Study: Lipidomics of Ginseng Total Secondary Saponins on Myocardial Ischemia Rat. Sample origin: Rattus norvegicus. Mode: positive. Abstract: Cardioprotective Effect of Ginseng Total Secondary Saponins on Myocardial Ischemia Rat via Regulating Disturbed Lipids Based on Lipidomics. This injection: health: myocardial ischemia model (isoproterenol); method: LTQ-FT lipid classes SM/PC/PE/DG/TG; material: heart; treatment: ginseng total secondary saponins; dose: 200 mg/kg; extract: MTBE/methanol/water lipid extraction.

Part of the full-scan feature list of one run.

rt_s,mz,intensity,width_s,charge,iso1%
859,740.519,7.8e3,8,-,-
862,681.516,5.4e3,6,-,-
865,631.621,9.3e3,6,-,-
865,812.627,4.8e3,7,-,-
866,923.710,7.8e3,7,-,-
866,928.665,7.2e3,16,-,-
866,744.553,5.2e3,7,-,-
866,413.266,9.3e3,17,-,-
869,792.552,7.8e3,24,-,-
879,880.652,8.2e3,4,-,-
908,923.748,9.4e3,14,-,-
940,937.813,1.0e4,9,-,-
941,810.624,9.9e3,8,-,-
967,812.655,5.3e3,7,-,-
968,893.756,1.0e4,7,-,-
971,782.569,8.4e3,10,-,-
972,794.603,7.5e3,7,-,-
995,909.776,8.7e3,5,-,-
998,883.762,6.7e3,6,-,-
1004,681.518,7.4e3,6,-,-
1005,911.746,9.9e3,7,-,-
1005,875.788,6.4e3,7,-,-
1009,768.552,8.7e3,14,-,-
1009,939.856,7.6e3,6,-,-
1012,794.601,7.7e3,14,-,-
1013,441.188,5.9e3,8,-,-
1013,792.553,3.8e3,10,-,-
1014,429.240,5.7e3,14,-,-
1024,904.764,9.7e3,7,-,-
1027,982.878,8.3e3,12,-,-
1036,876.802,6.9e3,12,-,-
1042,794.601,6.0e3,23,-,-
1043,867.776,6.8e3,8,-,-
1048,429.240,8.8e3,11,-,-
1048,812.655,6.9e3,12,-,-
1048,877.804,5.4e3,4,-,-
1051,768.551,6.3e3,11,-,-
1052,914.853,7.3e3,12,-,-
1054,940.868,9.2e3,6,-,-
1054,786.601,8.9e3,21,-,-
1060,928.666,6.0e3,14,-,-
1062,906.682,4.8e3,10,-,-
1064,718.537,8.8e3,26,-,-
1065,413.266,1.0e4,36,-,-
1065,794.601,9.0e3,11,-,-
1066,429.240,5.5e3,9,-,-
1069,906.808,4.3e3,10,-,-
1070,901.760,8.1e3,8,-,-
1076,816.582,4.2e3,14,-,-
1079,803.542,6.2e3,5,-,-
1080,794.602,7.4e3,8,-,-
1085,890.854,8.5e3,9,-,-
1085,815.490,4.1e3,13,-,-
1088,838.821,7.2e3,5,-,-
1090,864.837,1.0e4,11,1,85
1090,813.658,4.3e3,10,-,-
1091,590.237,5.8e3,11,-,-
1092,920.863,8.0e3,6,-,-
1095,894.848,7.0e3,12,-,-
1105,413.266,1.0e4,17,-,-
1106,794.600,6.0e3,18,-,-
1106,426.218,5.3e3,9,-,-
1110,590.237,8.9e3,18,-,-
1115,987.913,1.0e4,13,-,-
1116,1063.953,6.8e3,10,-,-
1116,812.655,4.7e3,13,-,-
1117,454.293,5.1e3,8,-,-
1118,404.235,3.5e3,10,-,-
1138,794.601,4.8e3,9,-,-
1140,815.490,3.7e3,15,-,-
1157,927.661,5.1e3,15,-,-
1158,810.624,7.7e3,9,-,-
1160,812.654,5.7e3,14,-,-
1162,962.911,8.7e3,13,-,-
1164,963.914,5.2e3,7,-,-
1165,988.926,8.3e3,10,1,60
1165,590.237,7.3e3,51,-,-
1169,696.538,8.3e3,16,-,-
1169,717.466,3.7e3,6,-,-
1181,681.518,4.5e3,8,-,-
1182,696.537,8.4e3,9,-,-
1183,447.344,4.6e3,9,-,-
1190,414.269,3.5e3,10,-,-
1192,927.661,6.1e3,14,-,-
1196,681.518,4.7e3,7,-,-
1205,815.490,4.1e3,30,-,-
1215,426.218,5.2e3,9,-,-
1215,905.679,4.9e3,7,-,-
1216,794.602,5.4e3,7,-,-
1216,718.537,4.3e3,10,-,-
1219,681.517,4.3e3,15,-,-
1229,794.602,5.3e3,25,-,-
1232,804.546,6.3e3,27,-,-
1238,426.218,3.7e3,7,-,-
1240,681.516,3.6e3,6,-,-
1240,454.293,3.4e3,9,-,-
1246,804.546,3.6e3,5,-,-
1252,590.237,6.7e3,10,-,-
1253,426.218,4.5e3,6,-,-
1259,463.318,2.4e3,6,-,-
